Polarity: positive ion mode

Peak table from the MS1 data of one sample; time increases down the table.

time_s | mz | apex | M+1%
369 | 669.171 | 2.5e1 | -
369 | 111.983 | 1.8e1 | -
372 | 824.343 | 2.0e1 | -
373 | 478.149 | 1.8e1 | -
373 | 761.226 | 1.9e1 | -
374 | 659.192 | 4.8e1 | -
374 | 801.222 | 2.1e1 | -
374 | 100.509 | 1.5e1 | -
374 | 115.076 | 1.9e1 | -
374 | 157.999 | 1.7e1 | -
375 | 112.016 | 3.0e1 | -
375 | 316.155 | 1.7e1 | -
375 | 527.160 | 1.3e1 | -
376 | 287.059 | 6.3e1 | -
376 | 154.997 | 2.2e1 | -
377 | 690.217 | 7.2e1 | -
377 | 128.953 | 5.5e1 | -
377 | 509.140 | 5.2e1 | -
378 | 161.132 | 5.1e1 | -
379 | 431.139 | 6.8e1 | -
379 | 806.334 | 3.0e1 | -
379 | 394.245 | 2.1e1 | -
379 | 154.990 | 1.7e1 | -
379 | 415.167 | 1.7e1 | -
379 | 399.201 | 5.5e1 | -
379 | 111.982 | 2.1e1 | -
380 | 141.959 | 5.7e1 | -
380 | 102.091 | 1.7e1 | -
380 | 145.932 | 1.3e1 | -
381 | 475.124 | 2.4e1 | -
381 | 671.174 | 1.3e1 | -
381 | 457.116 | 4.9e1 | -
383 | 158.003 | 1.4e1 | -
383 | 556.157 | 5.2e1 | -
383 | 479.150 | 1.5e1 | -
384 | 778.227 | 7.4e1 | -
384 | 832.146 | 3.7e1 | -
384 | 879.161 | 1.6e1 | -
384 | 824.302 | 7.0e1 | -
384 | 817.205 | 5.2e1 | -
384 | 177.054 | 4.3e1 | -
384 | 833.163 | 2.7e1 | -
384 | 745.203 | 1.6e1 | -
384 | 822.261 | 1.6e1 | -
384 | 807.698 | 1.6e1 | -
385 | 556.165 | 4.1e1 | -
386 | 171.989 | 1.3e1 | -
386 | 141.958 | 5.4e1 | -
387 | 195.138 | 2.5e1 | -
387 | 186.955 | 4.2e1 | -
387 | 111.988 | 2.0e1 | -
388 | 169.981 | 1.9e1 | -
389 | 405.120 | 3.2e1 | -
391 | 130.967 | 6.3e1 | -
393 | 115.965 | 1.6e1 | -
394 | 186.957 | 4.6e1 | -
395 | 201.010 | 1.4e1 | -
395 | 158.001 | 2.0e1 | -
397 | 141.958 | 5.5e1 | -
398 | 113.963 | 6.2e1 | -
399 | 128.952 | 6.0e1 | -
400 | 169.975 | 2.2e1 | -
401 | 102.089 | 1.6e1 | -
401 | 143.958 | 1.4e1 | -
402 | 115.968 | 2.0e1 | -
402 | 112.957 | 1.3e1 | -
403 | 139.991 | 1.3e1 | -
403 | 141.962 | 7.3e1 | -
404 | 838.271 | 2.0e1 | -
404 | 557.173 | 3.6e1 | -
404 | 110.017 | 2.0e1 | -
405 | 839.258 | 1.7e1 | -
406 | 102.094 | 1.3e1 | -
408 | 186.957 | 4.1e1 | -
409 | 128.952 | 6.1e1 | -
409 | 112.959 | 2.1e1 | -
409 | 145.931 | 1.3e1 | -
410 | 169.981 | 1.6e1 | -
411 | 159.965 | 1.5e1 | -
415 | 139.992 | 1.5e1 | -
417 | 100.508 | 1.6e1 | -
418 | 616.304 | 1.6e1 | -
419 | 558.168 | 1.7e1 | -
419 | 291.199 | 1.3e1 | -
420 | 186.960 | 4.2e1 | -
420 | 169.975 | 1.7e1 | -
421 | 497.146 | 7.0e1 | -
421 | 115.966 | 2.7e1 | -
421 | 869.262 | 1.5e1 | -
422 | 110.020 | 2.3e1 | -
422 | 509.139 | 1.7e1 | -
422 | 114.970 | 1.5e1 | -
424 | 714.061 | 5.5e1 | 41
424 | 429.998 | 3.1e1 | -
425 | 158.006 | 1.7e1 | -
426 | 182.984 | 1.6e1 | -
427 | 186.956 | 3.3e1 | -
427 | 645.288 | 2.3e1 | -
427 | 154.995 | 2.2e1 | -
427 | 559.255 | 1.4e1 | -
428 | 177.128 | 6.0e1 | -
428 | 621.431 | 5.7e1 | -
428 | 1091.504 | 3.9e1 | 95
428 | 908.292 | 2.3e1 | -
428 | 265.220 | 1.8e1 | -
429 | 374.290 | 7.0e1 | -
429 | 159.117 | 6.6e1 | -
429 | 235.168 | 6.3e1 | -
429 | 716.378 | 5.8e1 | -
429 | 133.103 | 5.2e1 | -
429 | 360.274 | 4.9e1 | -
429 | 709.373 | 4.7e1 | -
429 | 680.449 | 3.9e1 | -
429 | 585.413 | 3.7e1 | -
429 | 239.177 | 3.0e1 | -
429 | 706.380 | 2.8e1 | -
429 | 167.143 | 2.8e1 | -
429 | 595.276 | 2.6e1 | -
429 | 107.084 | 2.1e1 | -
429 | 381.154 | 1.5e1 | -
429 | 165.126 | 1.4e1 | -
429 | 196.143 | 4.6e1 | -
429 | 135.115 | 3.8e1 | -
429 | 125.096 | 1.7e1 | -
429 | 149.092 | 1.5e1 | -
430 | 131.086 | 1.5e1 | -
430 | 557.159 | 5.3e1 | -
430 | 302.074 | 1.7e1 | -
430 | 150.136 | 1.6e1 | -
431 | 307.086 | 4.8e1 | -
431 | 186.962 | 2.5e1 | -
431 | 695.382 | 1.6e1 | -
433 | 497.149 | 5.6e1 | -
434 | 154.997 | 1.7e1 | -
434 | 420.219 | 1.7e1 | -
435 | 186.960 | 4.5e1 | -
435 | 100.509 | 1.6e1 | -
436 | 130.967 | 6.6e1 | -
436 | 115.968 | 1.9e1 | -
437 | 331.079 | 2.8e1 | -
438 | 169.976 | 1.7e1 | -
439 | 528.161 | 5.8e1 | -
440 | 100.506 | 1.7e1 | -
440 | 141.959 | 6.9e1 | -
444 | 128.953 | 6.2e1 | -
445 | 141.961 | 7.1e1 | -
445 | 158.006 | 1.3e1 | -
446 | 169.982 | 1.6e1 | -
447 | 139.988 | 2.2e1 | -
447 | 100.509 | 1.7e1 | -
449 | 155.001 | 2.0e1 | -
449 | 112.959 | 1.4e1 | -
450 | 110.018 | 3.0e1 | -
450 | 111.983 | 2.9e1 | -
450 | 115.968 | 2.5e1 | -
451 | 147.116 | 7.6e1 | -
451 | 323.084 | 5.0e1 | -
451 | 238.066 | 3.9e1 | -
451 | 285.070 | 2.6e1 | -
452 | 169.977 | 1.7e1 | -
452 | 113.965 | 5.8e1 | -
453 | 325.106 | 1.5e1 | -
454 | 612.291 | 7.2e1 | -
454 | 362.290 | 6.0e1 | -
454 | 613.300 | 4.9e1 | -
454 | 171.100 | 3.6e1 | -
454 | 696.394 | 2.8e1 | -
454 | 626.456 | 2.4e1 | -
454 | 107.083 | 2.3e1 | -
454 | 121.101 | 2.0e1 | -
454 | 614.293 | 1.7e1 | -
454 | 123.118 | 1.6e1 | -
454 | 768.307 | 1.3e1 | -
454 | 489.361 | 5.7e1 | 34
454 | 720.402 | 5.6e1 | 67
454 | 267.067 | 5.2e1 | -
454 | 625.474 | 4.2e1 | -
454 | 1098.540 | 4.1e1 | -
454 | 259.208 | 3.2e1 | -
454 | 1045.639 | 2.6e1 | -
454 | 178.133 | 1.8e1 | -
455 | 712.405 | 6.5e1 | 67
455 | 196.142 | 6.4e1 | -
455 | 1097.562 | 5.2e1 | 95
455 | 348.276 | 4.8e1 | -
455 | 165.125 | 4.2e1 | -
455 | 1047.642 | 1.7e1 | -
455 | 608.454 | 1.6e1 | -
455 | 111.985 | 1.5e1 | -
455 | 125.100 | 1.5e1 | -
455 | 376.305 | 6.6e1 | -
455 | 1100.565 | 3.9e1 | -
456 | 710.391 | 1.7e1 | -
457 | 130.967 | 4.2e1 | -
457 | 253.076 | 1.9e1 | -
457 | 169.980 | 1.4e1 | -
457 | 367.150 | 4.5e1 | 32
458 | 186.959 | 3.2e1 | -
458 | 147.119 | 1.6e1 | -
458 | 145.929 | 1.3e1 | -
